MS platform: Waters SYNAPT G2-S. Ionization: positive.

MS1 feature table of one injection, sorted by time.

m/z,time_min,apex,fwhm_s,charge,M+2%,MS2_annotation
129.015,0.55,2.3e4,11,-,-,
144.992,0.55,5.6e3,19,-,-,
164.921,0.61,6.2e4,14,-,-,
170.092,0.61,5.0e4,14,-,-,
180.895,0.61,4.2e4,14,-,-,
109.076,0.61,5.9e3,19,-,-,
144.102,0.69,2.7e6,13,1,-,
114.066,0.69,2.2e5,19,-,-,
141.066,0.69,9.7e4,19,-,-,
160.097,0.69,5.8e4,19,-,-,
166.084,0.69,3.4e4,17,-,-,
136.048,0.69,1.8e4,19,-,-,
182.058,0.69,1.8e4,19,-,-,
129.066,0.69,3.0e3,19,-,-,
125.071,0.69,2.9e3,13,-,-,
124.087,0.75,9.9e3,17,-,-,
156.077,0.75,9.1e3,17,-,-,
110.071,0.75,4.1e3,23,-,-,
123.056,0.75,3.2e3,12,-,-,
114.055,0.75,3.1e3,12,-,-,
187.058,0.75,2.5e3,12,-,-,
314.084,0.75,2.4e3,15,-,-,
116.107,0.75,2.3e3,15,-,-,
132.066,0.75,2.0e3,12,-,-,
153.066,0.83,8.9e3,20,-,-,
267.059,0.83,7.4e3,16,-,-,
144.066,0.83,5.3e3,15,-,-,
226.069,0.83,3.7e3,12,-,-,
204.085,0.83,2.2e3,12,-,-,
356.947,0.83,2.1e3,16,-,-,
188.103,0.83,2.0e3,12,-,-,
215.016,0.89,1.0e5,20,1,-,
169.036,0.89,5.8e4,12,-,-,
204.123,0.89,3.7e4,12,-,-,
166.073,0.89,1.9e4,15,-,-,
236.998,0.89,1.9e4,16,-,-,
181.072,0.89,6.8e3,12,-,-,
252.972,0.89,6.2e3,16,-,-,
137.046,0.89,3.9e3,12,-,-,
132.987,0.89,3.9e3,12,-,-,
145.050,0.89,3.5e3,12,-,-,
110.035,0.89,2.6e3,15,-,-,
142.939,0.89,1.9e3,16,-,-,
346.125,0.89,1.8e3,12,-,-,
451.005,0.89,1.7e3,16,-,-,
393.982,0.95,7.7e3,15,-,-,
423.008,0.95,7.0e3,15,-,-,
130.050,0.95,6.7e3,25,-,-,
153.041,0.95,5.7e3,12,-,-,
201.956,0.95,5.5e3,20,-,-,
142.087,0.95,3.3e3,56,-,-,
313.064,0.95,2.8e3,15,-,-,
469.104,0.95,2.7e3,15,-,-,
186.022,0.95,2.0e3,15,-,-,
128.071,0.95,1.8e3,24,-,-,
302.085,0.95,1.7e3,15,-,-,
229.155,1.03,2.7e5,48,1,1,
367.149,1.03,2.6e4,16,1,5,
202.119,1.03,2.1e4,16,-,-,
262.128,1.03,1.7e4,20,1,-,
146.081,1.03,1.3e4,13,-,-,
139.003,1.03,1.1e4,16,-,-,
231.145,1.03,1.1e4,16,-,-,
248.149,1.03,4.6e3,13,-,-,
240.096,1.03,3.7e3,31,-,-,
389.131,1.03,3.0e3,16,-,-,
247.108,1.03,2.9e3,16,-,-,
407.115,1.03,2.7e3,20,-,-,
184.059,1.03,2.3e3,16,-,-,
122.025,1.03,1.8e3,20,-,-,
160.108,1.09,1.7e4,16,-,-,
136.076,1.09,1.4e4,16,-,-,
344.058,1.09,1.1e4,16,-,-,
123.044,1.09,8.4e3,16,-,-,
165.055,1.09,8.1e3,16,-,-,
119.049,1.09,7.9e3,16,-,-,
204.134,1.09,6.9e3,12,-,-,
182.081,1.09,6.3e3,16,-,-,
147.044,1.09,5.1e3,23,-,-,
215.139,1.09,4.8e3,20,-,-,
235.119,1.09,4.1e3,16,-,-,
199.108,1.09,3.2e3,16,-,-,
212.053,1.09,2.9e3,13,-,-,
122.097,1.09,2.8e3,12,-,-,
217.118,1.09,2.6e3,12,-,-,
112.076,1.09,2.0e3,20,-,-,
220.119,1.09,1.9e3,20,-,-,
101.060,1.09,1.8e3,16,-,-,
239.100,1.16,1.2e4,21,-,-,
274.103,1.16,8.7e3,13,-,-,
262.038,1.16,8.7e3,16,-,-,
247.129,1.16,8.2e3,16,-,-,
284.020,1.16,6.9e3,13,-,-,
231.084,1.16,5.2e3,16,-,-,
118.086,1.16,5.0e3,25,-,-,
256.093,1.16,4.5e3,16,-,-,
367.063,1.16,3.6e3,20,-,-,
204.063,1.16,3.4e3,23,-,-,
306.002,1.16,3.2e3,25,-,-,
325.053,1.16,1.9e3,25,-,-,
100.076,1.16,1.9e3,25,-,-,
230.102,1.16,1.8e3,16,-,-,
185.067,1.22,3.8e3,16,-,-,
157.072,1.22,2.7e3,13,-,-,
171.088,1.22,2.5e3,25,-,-,
269.110,1.22,2.1e3,28,-,-,
241.155,1.30,3.3e4,33,1,2,
136.039,1.30,1.9e4,12,-,-,
170.092,1.30,1.6e4,15,-,-,
245.161,1.30,9.8e3,15,-,-,
300.108,1.30,4.3e3,12,-,-,
151.062,1.30,4.1e3,15,-,-,
136.062,1.30,3.4e3,15,-,-,
268.104,1.30,3.3e3,15,-,-,
136.931,1.30,1.9e3,44,-,-,
153.066,1.36,1.5e5,12,1,1,
174.124,1.36,6.8e4,20,1,-,
326.086,1.36,5.5e3,24,-,-,
330.059,1.36,5.1e3,24,-,-,
175.048,1.36,3.3e3,12,-,-,
110.060,1.36,3.3e3,16,-,-,
108.045,1.36,2.1e3,16,-,-,
104.071,1.36,2.0e3,16,-,-,
152.057,1.36,2.0e3,16,-,-,
253.115,1.36,1.9e3,20,-,-,
261.097,1.36,1.8e3,16,-,-,
143.081,1.36,1.7e3,16,-,-,
173.078,1.41,1.5e4,15,-,-,
144.066,1.41,1.2e4,15,-,-,
181.049,1.41,5.1e3,20,-,-,
187.058,1.41,3.3e3,20,-,-,
149.023,1.41,2.0e3,31,-,-,
276.144,1.49,3.3e4,16,-,-,
343.063,1.49,1.3e4,16,-,-,
182.067,1.49,1.3e4,12,-,-,C6H8N5O2+
257.113,1.49,1.2e4,16,1,-,
239.100,1.49,1.2e4,16,-,-,
232.064,1.49,3.1e3,13,-,-,
166.050,1.49,2.8e3,16,-,-,
112.076,1.49,2.1e3,16,-,-,
167.032,1.49,1.9e3,16,-,-,
365.045,1.49,1.9e3,12,-,-,
218.139,1.55,3.1e4,16,-,-,
203.082,1.55,2.0e4,16,-,-,C11H11N2O2+
260.149,1.55,1.7e4,16,-,-,
407.115,1.55,1.3e4,21,1,-,
221.092,1.55,9.7e3,16,-,-,
175.087,1.55,9.3e3,16,-,-,
139.050,1.55,4.5e3,16,-,-,
157.076,1.55,4.4e3,21,-,-,
158.060,1.55,4.1e3,21,-,-,
271.092,1.55,3.6e3,23,-,-,
159.065,1.55,3.4e3,16,-,-,
251.136,1.55,3.2e3,13,-,-,
322.038,1.55,2.2e3,16,-,-,
132.045,1.55,2.0e3,16,-,-,
423.088,1.55,1.7e3,13,-,-,
183.051,1.63,4.9e4,12,-,-,
154.050,1.63,1.5e4,16,-,-,
125.023,1.63,8.6e3,16,-,-,
242.045,1.63,3.5e3,16,-,-,
262.165,1.69,1.5e5,17,-,-,
167.056,1.69,6.6e4,13,-,-,
166.072,1.69,2.4e4,17,-,-,
152.032,1.69,9.3e3,20,-,-,
150.091,1.69,4.6e3,17,-,-,
180.102,1.69,3.9e3,25,-,-,
169.097,1.69,3.7e3,25,-,-,
226.068,1.69,3.3e3,25,-,-,
148.040,1.69,3.1e3,13,-,-,
272.124,1.69,2.6e3,20,-,-,
367.149,1.77,2.2e5,15,-,-,C17H23N2O7+
290.160,1.77,5.5e4,12,1,-,
231.084,1.77,2.9e4,15,-,-,
346.222,1.77,1.4e4,12,-,-,
118.086,1.77,1.3e4,15,-,-,
136.062,1.77,9.7e3,15,-,-,
217.105,1.77,7.7e3,24,-,-,
195.111,1.77,6.4e3,15,-,-,
227.102,1.77,5.8e3,15,-,-,
184.097,1.77,5.1e3,17,-,-,
127.039,1.77,2.4e3,50,-,-,
124.076,1.77,2.1e3,20,-,-,
138.091,1.77,2.0e3,32,-,-,
325.052,1.77,1.8e3,15,-,-,
180.088,1.83,4.0e5,12,-,-,C7H10N5O+
120.081,1.83,6.8e4,12,1,-,C8H10N+
302.159,1.83,6.0e4,12,-,-,
256.118,1.83,2.1e4,25,-,-,
185.103,1.83,1.3e4,12,-,-,
103.054,1.83,7.6e3,20,-,-,
137.046,1.83,7.0e3,15,-,-,
107.049,1.83,6.0e3,17,-,-,
170.080,1.83,5.5e3,12,-,-,
209.092,1.83,2.7e3,15,-,-,
197.044,1.83,2.7e3,12,-,-,
129.055,1.83,2.6e3,25,-,-,
213.074,1.83,2.5e3,17,-,-,
178.086,1.83,2.1e3,34,-,-,
402.144,1.83,2.0e3,41,-,-,
100.076,1.83,2.0e3,12,-,-,
201.074,1.83,1.7e3,28,-,-,
222.112,1.83,1.7e3,20,-,-,
207.111,1.88,8.5e4,24,-,-,
173.081,1.88,7.8e4,25,-,-,
148.112,1.88,3.9e4,20,-,-,
132.044,1.88,3.2e4,12,-,-,
126.091,1.88,3.1e4,16,-,-,
121.028,1.88,2.9e4,20,-,-,
223.096,1.88,1.7e4,16,-,-,
279.133,1.88,1.4e4,32,-,-,
240.123,1.88,1.3e4,16,-,-,
150.055,1.88,1.3e4,16,-,-,
237.123,1.88,7.8e3,20,-,-,
213.123,1.88,6.9e3,20,-,-,
194.117,1.88,6.4e3,20,-,-,
254.102,1.88,5.8e3,16,-,-,
192.102,1.88,5.5e3,16,-,-,
229.118,1.88,5.4e3,24,-,-,
123.044,1.88,5.1e3,20,-,-,
269.111,1.88,4.7e3,42,-,-,
165.055,1.88,4.4e3,41,-,-,
208.097,1.88,4.4e3,29,-,-,
255.084,1.88,4.0e3,24,-,-,
269.149,1.88,3.5e3,16,-,-,
135.044,1.88,3.4e3,37,-,-,
274.092,1.88,3.2e3,24,-,-,
218.081,1.88,2.3e3,20,-,-,
222.075,1.88,2.3e3,50,-,-,
177.091,1.88,2.1e3,25,-,-,
139.039,1.88,2.0e3,29,-,-,
234.077,1.88,1.9e3,29,-,-,
111.044,1.88,1.7e3,32,-,-,
188.071,1.97,8.5e5,13,-,-,
146.060,1.97,3.7e5,17,-,-,
181.072,1.97,9.5e4,34,-,-,
118.065,1.97,9.4e4,17,-,-,
205.097,1.97,7.9e4,20,-,-,
170.060,1.97,4.5e4,20,1,-,
302.196,1.97,3.2e4,20,-,-,
247.129,1.97,3.1e4,24,-,-,
314.159,1.97,2.6e4,25,-,-,
399.125,1.97,2.5e4,17,1,-,
143.072,1.97,2.4e4,20,-,-,
151.039,1.97,2.4e4,22,-,-,
344.206,1.97,2.2e4,17,1,-,
132.081,1.97,1.9e4,20,-,-,
201.123,1.97,1.8e4,12,-,-,
275.110,1.97,1.7e4,20,-,-,
115.054,1.97,1.0e4,24,-,-,
277.117,1.97,8.7e3,17,-,-,
245.099,1.97,8.2e3,25,-,-,
286.139,1.97,7.5e3,17,-,-,
160.076,1.97,7.2e3,20,-,-,
309.141,1.97,6.3e3,17,-,-,
285.144,1.97,6.3e3,29,-,-,
283.127,1.97,5.5e3,20,-,-,
267.133,1.97,5.5e3,25,-,-,
255.134,1.97,5.4e3,20,-,-,
211.108,1.97,4.9e3,41,-,-,
196.097,1.97,4.8e3,25,-,-,
108.044,1.97,4.5e3,20,-,-,
117.070,1.97,4.4e3,17,-,-,
197.092,1.97,4.3e3,20,-,-,
251.101,1.97,3.9e3,34,-,-,
223.058,1.97,3.1e3,29,-,-,
165.091,1.97,2.9e3,45,-,-,
172.097,1.97,2.9e3,37,-,-,
141.055,1.97,2.6e3,25,-,-,
145.064,1.97,2.5e3,20,-,-,
243.170,1.97,2.1e3,24,-,-,
152.071,1.97,2.0e3,57,-,-,
155.070,1.97,1.9e3,29,-,-,
227.089,1.97,1.7e3,29,-,-,
190.050,2.03,2.8e5,24,-,-,
211.058,2.03,2.6e5,17,-,-,
162.055,2.03,9.7e4,12,1,-,C9H8NO2+
316.175,2.03,6.2e4,17,-,-,
172.039,2.03,5.1e4,29,-,-,
385.146,2.03,1.9e4,17,-,-,
235.108,2.03,1.5e4,17,-,-,
253.116,2.03,1.4e4,20,-,-,
210.112,2.03,8.4e3,22,-,-,
251.139,2.03,6.2e3,20,-,-,
163.039,2.03,4.9e3,17,-,-,
279.095,2.03,4.4e3,25,-,-,
423.088,2.03,3.8e3,17,-,-,
281.149,2.03,3.6e3,29,-,-,
183.113,2.03,2.8e3,25,-,-,
212.090,2.03,2.7e3,34,-,-,
204.066,2.03,2.6e3,22,-,-,
167.070,2.03,2.4e3,44,-,-,
261.124,2.03,2.2e3,34,-,-,
236.092,2.03,2.1e3,37,-,-,
339.069,2.03,1.9e3,33,-,-,
250.107,2.03,1.8e3,25,-,-,
326.159,2.03,1.8e3,20,-,-,
121.065,2.03,1.6e3,65,-,-,
317.120,2.11,2.8e4,17,-,-,
164.071,2.11,1.4e4,17,-,-,
166.086,2.11,1.3e4,12,-,-,
154.086,2.11,1.2e4,20,-,-,
272.093,2.11,1.0e4,13,-,-,
153.055,2.11,9.3e3,29,-,-,
194.080,2.11,7.3e3,29,-,-,
125.060,2.11,5.6e3,25,-,-,
241.105,2.11,5.3e3,22,-,-,
195.064,2.11,4.8e3,25,-,-,
197.079,2.11,4.4e3,37,-,-,
327.142,2.11,4.3e3,13,-,-,
427.157,2.11,4.2e3,45,-,-,
221.079,2.11,4.2e3,25,-,-,
209.115,2.11,4.1e3,24,-,-,
205.085,2.11,4.0e3,25,-,-,
238.107,2.11,3.8e3,29,-,-,
278.103,2.11,3.7e3,17,-,-,
193.049,2.11,3.4e3,13,-,-,
175.148,2.11,3.4e3,25,-,-,
297.144,2.11,3.3e3,34,-,-,
285.132,2.11,3.1e3,22,-,-,
214.087,2.11,3.0e3,20,-,-,
119.086,2.11,2.9e3,32,-,-,
425.140,2.11,2.9e3,32,-,-,
182.080,2.11,2.7e3,25,-,-,
403.156,2.11,2.7e3,29,-,-,
133.102,2.11,2.6e3,24,-,-,
441.173,2.11,1.9e3,37,-,-,
206.081,2.11,1.8e3,41,-,-,
253.068,2.11,1.6e3,42,-,-,
133.065,2.11,1.6e3,61,-,-,
193.085,2.11,1.6e3,57,-,-,
197.129,2.17,4.4e4,13,-,-,
192.065,2.17,3.4e4,20,-,-,
179.070,2.17,4.8e3,20,-,-,
381.114,2.17,4.0e3,20,-,-,
147.044,2.17,4.0e3,37,-,-,
116.071,2.17,3.8e3,41,-,-,
149.060,2.17,3.7e3,29,-,-,
423.125,2.17,3.6e3,16,-,-,
311.146,2.17,3.2e3,41,-,-,
207.100,2.17,3.0e3,17,-,-,
181.086,2.17,3.0e3,24,-,-,
443.186,2.17,2.9e3,37,-,-,
379.098,2.17,2.7e3,24,-,-,
161.096,2.17,2.6e3,20,-,-,
469.203,2.17,2.5e3,25,-,-,
119.049,2.17,2.4e3,29,-,-,
135.080,2.17,2.0e3,62,-,-,
189.090,2.17,1.9e3,61,-,-,
183.101,2.17,1.8e3,52,-,-,
232.096,2.17,1.8e3,29,-,-,
243.134,2.25,1.5e5,20,-,-,C11H19N2O4+
330.191,2.25,1.2e5,16,-,-,
263.102,2.25,3.5e4,34,-,-,
220.061,2.25,2.9e4,24,-,-,
226.107,2.25,2.5e4,17,-,-,
177.055,2.25,2.3e4,16,1,-,
130.066,2.25,2.1e4,20,-,-,
395.094,2.25,1.6e4,16,-,-,
145.028,2.25,1.2e4,16,-,-,
134.060,2.25,1.1e4,16,-,-,
383.131,2.25,1.1e4,20,1,-,
401.141,2.25,8.6e3,16,-,-,
207.065,2.25,7.6e3,20,-,-,
174.055,2.25,7.1e3,20,-,-,
219.063,2.25,6.8e3,20,-,-,
137.060,2.25,6.8e3,32,-,-,
340.102,2.25,4.7e3,16,-,-,
163.075,2.25,3.3e3,32,-,-,
117.033,2.25,2.5e3,12,-,-,
169.086,2.25,2.2e3,29,-,-,
148.076,2.25,2.1e3,45,-,-,
186.055,2.25,1.8e3,20,-,-,
253.106,2.25,1.8e3,29,-,-,
161.061,2.25,1.7e3,42,-,-,
130.050,2.31,9.3e5,12,-,-,
248.091,2.31,1.6e5,12,-,-,
118.065,2.31,1.5e5,12,-,-,
136.076,2.31,1.3e5,17,-,-,
129.066,2.31,1.2e5,17,-,-,
147.077,2.31,6.2e4,17,-,-,
105.034,2.31,5.4e4,12,-,-,
202.048,2.31,3.5e4,20,-,-,
300.180,2.31,2.4e4,17,-,-,
220.097,2.31,2.0e4,12,-,-,
123.044,2.31,7.0e3,17,-,-,
180.065,2.31,4.4e3,29,-,-,
259.076,2.31,3.8e3,25,-,-,
322.131,2.31,3.5e3,20,-,-,
265.117,2.36,6.9e5,12,1,1,
319.126,2.36,8.0e4,25,-,-,
283.115,2.36,2.1e4,12,-,-,
340.175,2.36,1.1e4,20,-,-,
199.096,2.36,6.1e3,25,-,-,
357.116,2.36,3.8e3,20,-,-,
156.102,2.36,3.7e3,45,-,-,
285.122,2.36,3.5e3,20,-,-,
262.107,2.36,3.5e3,24,-,-,
467.187,2.36,3.1e3,29,-,-,
187.108,2.36,2.1e3,70,-,-,
